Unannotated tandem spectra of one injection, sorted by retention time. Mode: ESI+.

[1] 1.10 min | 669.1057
#MZ  Relative
112.0506  16
113.0562  4
462.9660  5
537.1513  4
539.9930  6
622.0292  100
622.9949  8
623.0345  11
624.0159  5

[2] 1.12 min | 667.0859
#MZ  Relative
152.0673  7
336.0031  6
442.0458  5
539.9639  6
621.9666  11
622.0261  100
623.0336  17
624.0327  6

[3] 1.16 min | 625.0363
#MZ  Relative
393.9722  3
413.9752  2
415.9745  2
455.9911  3
475.9962  4
477.9897  6
540.0058  12
541.0064  3
558.0141  4
622.0301  100
623.0323  27

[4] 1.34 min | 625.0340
#MZ  Relative
331.9518  2
393.9705  2
415.9716  3
455.9897  3
475.9911  3
477.9883  5
540.0069  14
541.0067  4
558.0184  5
622.0295  100
623.0323  28

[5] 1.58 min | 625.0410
#MZ  Relative
393.9746  3
475.9986  2
477.9902  5
540.0093  15
541.0093  3
558.0175  4
622.0316  100
623.0342  24

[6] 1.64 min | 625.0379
#MZ  Relative
393.9739  4
455.9823  4
475.9936  4
477.9911  6
540.0060  15
541.0096  3
558.0129  5
622.0303  100
623.0314  27

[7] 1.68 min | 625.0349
#MZ  Relative
393.9674  3
413.9762  2
415.9704  2
455.9894  4
475.9948  4
477.9876  6
540.0070  15
541.0081  3
558.0195  5
622.0286  100
623.0315  25

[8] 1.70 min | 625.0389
#MZ  Relative
331.9519  2
393.9704  3
415.9718  2
455.9829  3
475.9941  4
477.9901  7
540.0068  18
541.0104  4
558.0214  5
622.0292  100
623.0331  27

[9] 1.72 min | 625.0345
#MZ  Relative
331.9547  2
393.9698  5
415.9697  3
455.9884  3
475.9921  4
477.9864  6
540.0067  15
541.0110  4
558.0181  6
622.0287  100
623.0309  25

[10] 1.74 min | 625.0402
#MZ  Relative
331.9533  3
351.9623  2
393.9699  3
413.9782  3
415.9714  3
455.9852  4
475.9950  4
477.9922  8
540.0059  22
541.0093  4
558.0189  5
622.0297  100
623.0350  27

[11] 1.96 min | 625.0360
#MZ  Relative
393.9685  4
413.9758  2
415.9741  3
455.9885  3
475.9931  4
477.9888  7
540.0089  17
541.0074  3
558.0167  5
621.9254  2
622.0281  100
623.0312  25

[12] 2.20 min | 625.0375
#MZ  Relative
393.9706  3
413.9772  2
415.9757  2
455.9870  2
475.9914  3
477.9875  5
540.0039  12
541.0110  2
558.0164  4
622.0280  100
623.0314  25

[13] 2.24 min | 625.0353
#MZ  Relative
393.9681  4
413.9762  2
415.9711  2
455.9837  4
475.9952  4
477.9881  7
540.0059  15
541.0081  3
558.0161  6
622.0288  100
623.0310  25

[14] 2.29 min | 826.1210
#MZ  Relative
130.0656  6
131.0679  8
188.0704  81
205.0941  42
206.1078  6
249.0413  7
548.0070  5
622.0312  100
623.0236  12
624.0134  7

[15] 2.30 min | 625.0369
#MZ  Relative
393.9698  3
455.9889  3
475.9911  4
477.9895  5
540.0060  14
541.0099  3
558.0114  4
622.0278  100
623.0305  22

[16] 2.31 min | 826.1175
#MZ  Relative
146.0598  4
188.0701  56
189.0469  2
189.0729  13
190.0728  2
205.0925  26
206.0999  2
621.9131  2
622.0276  100
623.0322  10
624.0373  2

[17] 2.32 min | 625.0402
#MZ  Relative
331.9542  2
393.9701  3
415.9749  2
455.9901  3
475.9942  3
477.9920  6
540.0076  13
541.0093  4
558.0173  4
622.0294  100
623.0331  27

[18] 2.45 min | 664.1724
#MZ  Relative
175.0514  10
177.0306  29
184.0965  18
259.1038  17
288.0612  11
293.0965  39
437.1518  100
438.1523  13
439.1559  12
566.1967  79
567.1927  18
568.1900  13
622.0344  43
664.1747  23

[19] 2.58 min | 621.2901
#MZ  Relative
289.9445  9
331.9525  8
351.9590  8
353.9571  6
393.9676  17
413.9813  12
415.9729  20
455.9879  17
475.9941  25
477.9912  40
478.9874  5
540.0056  100
541.0107  8
558.0191  30

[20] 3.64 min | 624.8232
#MZ  Relative
129.1015  3
393.9697  3
455.9879  2
475.9922  2
477.9907  4
540.0068  12
541.0121  2
558.0170  5
622.0305  100
623.0337  16

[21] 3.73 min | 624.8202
#MZ  Relative
393.9696  3
455.9865  3
475.9972  3
477.9923  6
540.0093  12
541.0088  2
558.0157  4
622.0292  100
623.0329  17

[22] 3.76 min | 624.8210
#MZ  Relative
393.9697  2
413.9780  2
455.9879  2
475.9915  2
477.9901  5
540.0060  13
541.0143  2
558.0170  4
622.0285  100
623.0319  18

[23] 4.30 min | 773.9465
#MZ  Relative
126.0223  4
337.2515  3
355.2614  2
462.2668  21
463.2698  6
480.2767  100
481.2806  30
482.2776  8
483.2802  2
498.2863  22
499.2920  6
516.2985  7
517.3021  2

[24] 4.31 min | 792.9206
#MZ  Relative
126.0224  12
337.2521  5
355.2602  5
462.2684  44
463.2669  11
480.1855  4
480.2798  100
481.2758  38
482.2729  14
498.2910  21
499.2931  6
500.2162  8
538.2662  11
539.2937  5

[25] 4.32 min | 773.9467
#MZ  Relative
126.0218  5
337.2525  2
355.2624  2
462.2663  24
463.2708  7
480.2776  100
481.2803  32
482.2790  10
498.2883  28
499.2948  7
500.2927  3
516.3000  7
517.3050  2

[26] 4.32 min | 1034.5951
#MZ  Relative
126.0219  4
337.2533  3
355.2658  3
462.2668  22
463.2740  6
480.2768  100
481.2811  32
482.2786  10
498.2874  26
499.2923  9
500.2893  2
516.2995  7
1031.5909  8
1032.5927  4

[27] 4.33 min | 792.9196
#MZ  Relative
126.0230  9
337.2599  4
338.2551  4
355.2619  7
450.2654  7
462.2679  30
463.2777  9
480.2770  100
481.2810  28
482.2626  7
498.2881  13
500.2106  4
516.2972  4
539.2808  4

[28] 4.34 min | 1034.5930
#MZ  Relative
126.0212  5
462.2670  20
463.2700  8
464.2674  3
480.2759  100
481.2798  33
482.2779  11
498.2854  22
499.2906  9
500.2838  3
516.2983  6
517.3024  3
1031.5947  5
1032.5839  4

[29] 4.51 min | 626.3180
#MZ  Relative
99.9975  5
143.1208  4
329.0344  4
414.9895  6
415.9643  5
478.9921  8
540.0040  5
541.0084  25
542.0135  10
559.0186  4
601.0025  4
622.0527  8
623.0356  100
624.0331  29

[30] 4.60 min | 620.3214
#MZ  Relative
331.9542  12
351.9600  11
391.9676  6
393.9721  21
395.9680  7
413.9789  13
415.9714  12
455.9853  17
475.9900  21
477.9879  39
478.9790  6
540.0056  100
541.0030  9
558.0191  27

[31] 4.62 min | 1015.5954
#MZ  Relative
337.2481  13
462.2661  100
463.2661  17
464.2752  14
480.2176  6
480.2738  65
481.2762  36
482.2898  9
498.2853  74
499.2906  18
500.2779  7
516.2958  25
517.2984  15
1015.6006  7

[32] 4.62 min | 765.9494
#MZ  Relative
337.2241  7
337.2518  8
462.2672  100
463.2656  13
464.2484  9
465.2768  11
480.2821  52
481.2678  10
482.2743  12
498.2878  45
499.2875  16
500.3068  10
516.3003  29
517.2834  7

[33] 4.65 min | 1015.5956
#MZ  Relative
337.2491  11
462.2670  100
463.1458  4
463.2690  48
464.2915  13
480.2803  83
481.2756  27
482.2849  4
498.2065  5
498.2903  64
499.2912  41
500.2974  12
516.3009  33
517.2999  8

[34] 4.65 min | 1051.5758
#MZ  Relative
462.2632  29
480.2769  39
498.2871  73
499.2891  23
516.2957  81
517.2989  42
518.2809  8
533.3239  60
534.3306  31
538.2797  26
1031.5969  100
1032.5999  56
1033.5933  31
1034.6176  13

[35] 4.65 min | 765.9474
#MZ  Relative
337.2492  17
338.2477  9
462.2653  100
463.2687  23
464.2810  18
465.2549  9
465.2861  11
480.2755  90
481.2766  21
482.2745  10
498.2878  67
499.2910  18
516.3007  37
517.3059  9

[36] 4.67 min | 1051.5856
#MZ  Relative
462.2688  45
480.2775  40
481.2796  14
498.2878  55
500.2847  10
516.2959  78
517.2997  22
533.3234  79
534.3284  21
538.2765  28
1031.5909  100
1032.6007  53
1033.5861  18
1034.6281  11

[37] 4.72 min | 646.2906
#MZ  Relative
113.1020  7
179.0064  6
187.1249  7
211.0090  6
233.0538  5
390.1526  5
514.5035  7
518.1132  6
522.2119  6
554.2404  100
555.2533  24
557.2460  12
573.1510  6
583.2400  7

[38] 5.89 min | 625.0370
#MZ  Relative
331.9497  2
393.9713  3
413.9721  2
415.9717  2
455.9871  4
475.9964  3
477.9930  6
540.0062  15
541.0080  4
558.0155  3
622.0296  100
623.0322  26

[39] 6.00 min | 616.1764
#MZ  Relative
96.0454  2
188.0861  2
311.2570  2
437.1996  4
498.1677  2
555.1696  3
556.1764  2
557.0530  3
557.0952  2
557.1605  42
558.1679  12
559.1807  3
614.1829  10
616.1754  100

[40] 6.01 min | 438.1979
#MZ  Relative
120.0895  9
125.1305  7
128.0614  7
135.0788  7
243.0983  7
303.1236  21
308.9923  7
382.0630  9
438.1998  100

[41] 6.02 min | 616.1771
#MZ  Relative
184.0778  1
277.0850  1
498.1450  4
500.1532  1
543.1525  1
555.1757  3
556.1640  2
556.9181  1
557.1666  41
558.1724  11
559.1457  2
559.1828  2
614.1675  6
616.1793  100

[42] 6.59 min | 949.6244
#MZ  Relative
104.1059  6
129.1016  5
132.0755  4
184.0728  100
185.0793  9
198.1302  4
211.1504  5
335.1798  4
454.2721  4
496.3418  47
497.3439  20
498.2603  4
518.3112  7
680.2209  4

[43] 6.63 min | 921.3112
#MZ  Relative
129.1003  4
252.2591  3
264.2666  4
265.2472  5
282.2791  100
283.2804  20
284.2969  3
300.2842  15
301.2902  5
306.1323  2
322.2653  3
369.2041  3
622.0178  3
706.0118  3

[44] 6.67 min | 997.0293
#MZ  Relative
104.1073  11
184.0734  19
496.3416  100
497.2758  6
497.3430  66
498.3481  14
499.3600  6
518.3186  11
599.4366  6
601.4167  5
991.6606  9
992.6754  81
993.6799  55
994.6809  13

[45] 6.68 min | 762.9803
#MZ  Relative
104.1067  100
159.0921  5
184.0739  39
185.0824  9
459.2440  7
478.3240  6
496.3351  11
510.3531  6
515.3191  10
518.2308  5
518.3210  49
519.3265  16
759.5690  5
762.9815  18

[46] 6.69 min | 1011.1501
#MZ  Relative
104.1066  39
184.0741  11
185.0703  4
201.0759  4
459.2337  5
459.2553  6
478.3186  4
496.2853  6
496.3365  39
497.3419  8
510.3532  8
518.3250  100
519.3140  19
1011.1627  11

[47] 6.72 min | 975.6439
#MZ  Relative
104.1065  25
124.9928  4
184.0738  9
185.0694  5
249.1194  4
253.1218  4
407.0255  5
425.2638  4
478.3413  5
496.3385  100
497.3467  22
498.3394  6
579.3217  4
618.0339  13

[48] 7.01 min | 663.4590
#MZ  Relative
82.0747  2
184.0830  3
325.2131  13
341.2006  2
343.2248  100
344.2269  15
345.2343  3
439.1231  2
622.0287  6

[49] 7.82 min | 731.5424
#MZ  Relative
184.0729  35
377.2653  100
378.2679  21
379.2693  4

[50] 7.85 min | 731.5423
#MZ  Relative
124.9977  2
184.0726  100
185.0706  3
377.2651  62
378.2681  16

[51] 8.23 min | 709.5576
#MZ  Relative
184.0733  52
185.0730  11
186.0811  3
218.0216  3
343.1910  3
350.2709  3
351.2512  5
353.2188  7
353.2632  82
354.2606  9
377.1835  3
379.2795  100
380.2809  19
381.2874  3

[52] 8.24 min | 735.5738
#MZ  Relative
184.0720  78
185.0758  7
379.2802  100
380.2858  22
381.2842  3

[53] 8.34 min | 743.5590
#MZ  Relative
83.0870  4
184.0714  100
199.0239  4
219.0654  6
247.2387  5
263.2379  4
265.2561  9
338.2777  5
339.2886  8
379.2321  4
413.2267  11
601.5217  13
603.5315  13
743.5593  44

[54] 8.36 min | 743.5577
#MZ  Relative
82.0697  4
109.1039  8
163.9883  5
183.1766  5
184.0736  100
199.0814  4
203.1765  4
217.0433  4
291.0863  4
339.2839  6
601.5265  16
603.5328  14
604.5358  6
743.5567  7

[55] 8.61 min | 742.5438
#MZ  Relative
121.0980  11
133.0869  14
175.1581  10
184.0735  100
265.2435  13
308.2957  16
309.2755  58
310.2774  27
311.2756  8
353.3045  12
601.5225  20
602.5257  22
603.5364  9
604.5353  9

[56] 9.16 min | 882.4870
#MZ  Relative
104.1052  15
162.1374  6
266.9963  5
268.0027  5
283.0233  8
283.9966  26
285.9956  6
304.9881  7
305.9793  100
306.9743  15
347.0182  5
530.2466  5
603.5203  8
880.4596  16

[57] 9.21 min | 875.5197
#MZ  Relative
104.1072  9
184.0713  26
268.0017  42
269.0113  12
281.9939  14
283.9972  100
322.0010  11
323.0211  10
562.2572  10
575.5078  39
576.5010  10
578.2519  16
584.2565  15
599.4962  9

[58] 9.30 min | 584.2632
#MZ  Relative
227.1198  5
253.1425  2
256.1263  3
271.1046  9
282.2836  3
285.1192  5
286.1327  33
287.1295  6
297.1289  2
298.1277  4
299.1377  100
300.1421  23
452.2146  3
558.0183  2

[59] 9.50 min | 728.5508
#MZ  Relative
109.0985  6
184.0415  10
184.0723  100
307.2954  6
337.2722  8
339.2824  11
603.5272  4

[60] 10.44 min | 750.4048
#MZ  Relative
135.1176  5
157.1075  4
184.0727  22
299.3157  3
337.2701  3
361.2847  9
577.4604  4
605.5298  4
709.3762  100
710.3863  54
711.3768  50
712.3910  17
713.3751  5
747.5121  3

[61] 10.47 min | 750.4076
#MZ  Relative
109.1007  4
149.0001  3
184.0764  16
362.2787  4
577.5275  3
578.5293  4
707.4926  3
709.3828  100
710.1477  4
710.3082  6
710.3913  38
711.3843  56
712.3790  21
713.3974  9

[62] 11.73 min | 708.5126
#MZ  Relative
164.9190  11
184.0773  16
439.2040  9
495.2654  100
496.2650  17
551.2740  8
551.3286  74
552.3332  31
553.3221  7
607.3931  63
608.3749  11
608.4179  10
663.4529  22
664.4555  21

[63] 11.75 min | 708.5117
#MZ  Relative
184.0717  10
439.2021  7
495.2671  78
496.2713  29
497.2751  7
551.3275  99
552.3340  42
553.3329  11
607.3894  100
608.3935  45
609.3997  11
663.4581  52
664.4573  22
665.4578  6

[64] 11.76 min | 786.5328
#MZ  Relative
124.0587  9
124.0857  39
125.0829  12
126.0935  6
130.0685  6
184.0710  100
185.0750  7
256.8150  7
495.2746  6
553.3498  5
607.3862  9
609.3875  5
729.6338  6
784.5737  5

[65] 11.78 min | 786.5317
#MZ  Relative
122.0959  18
123.0879  7
124.0875  96
125.0859  8
128.1055  5
164.9267  5
184.0732  100
185.0810  14
495.2700  6
551.3240  13
607.3851  20
608.3954  9
663.4566  28
664.4453  11

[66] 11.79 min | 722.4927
#MZ  Relative
213.0036  5
439.1951  4
440.1912  7
465.7274  4
495.2677  33
496.2699  12
551.3286  36
552.3367  9
607.3961  21
608.4114  10
663.4447  18
664.4741  10
685.4348  100
686.4359  8

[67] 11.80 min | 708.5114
#MZ  Relative
439.2070  12
495.2648  86
496.2676  19
497.2722  7
551.3276  100
552.3306  33
553.3388  7
607.3903  93
608.3923  36
609.3999  9
663.3618  3
663.4517  61
664.4557  29
665.4542  5

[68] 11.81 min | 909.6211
#MZ  Relative
123.0760  5
124.0864  34
125.0880  7
226.0520  6
245.0706  7
246.1006  5
247.1655  100
248.1687  27
283.0227  9
371.1547  6
685.4329  17
686.4538  8
743.3665  5

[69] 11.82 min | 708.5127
#MZ  Relative
439.2068  8
440.2058  3
495.2665  72
496.2707  19
497.2755  4
551.3292  100
552.3348  32
553.3307  5
607.3904  81
608.3953  28
609.3998  8
663.4555  62
664.4578  27
665.4611  6

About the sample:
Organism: Mus musculus
Mass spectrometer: maXis
Study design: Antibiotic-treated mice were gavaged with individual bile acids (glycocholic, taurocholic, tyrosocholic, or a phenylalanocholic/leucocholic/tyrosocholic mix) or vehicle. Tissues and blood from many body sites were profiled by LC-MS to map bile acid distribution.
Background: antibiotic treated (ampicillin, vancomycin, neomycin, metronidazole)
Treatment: gavage of Tyrosocholic acid
Method: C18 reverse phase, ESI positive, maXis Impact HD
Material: esophagus
Health: healthy
Extract: methanol-water (7:3)
Dataset: Antibiotic Mice All Tissue
Keywords: Antibiotics, Bile Acids, Mice tissue
Accession: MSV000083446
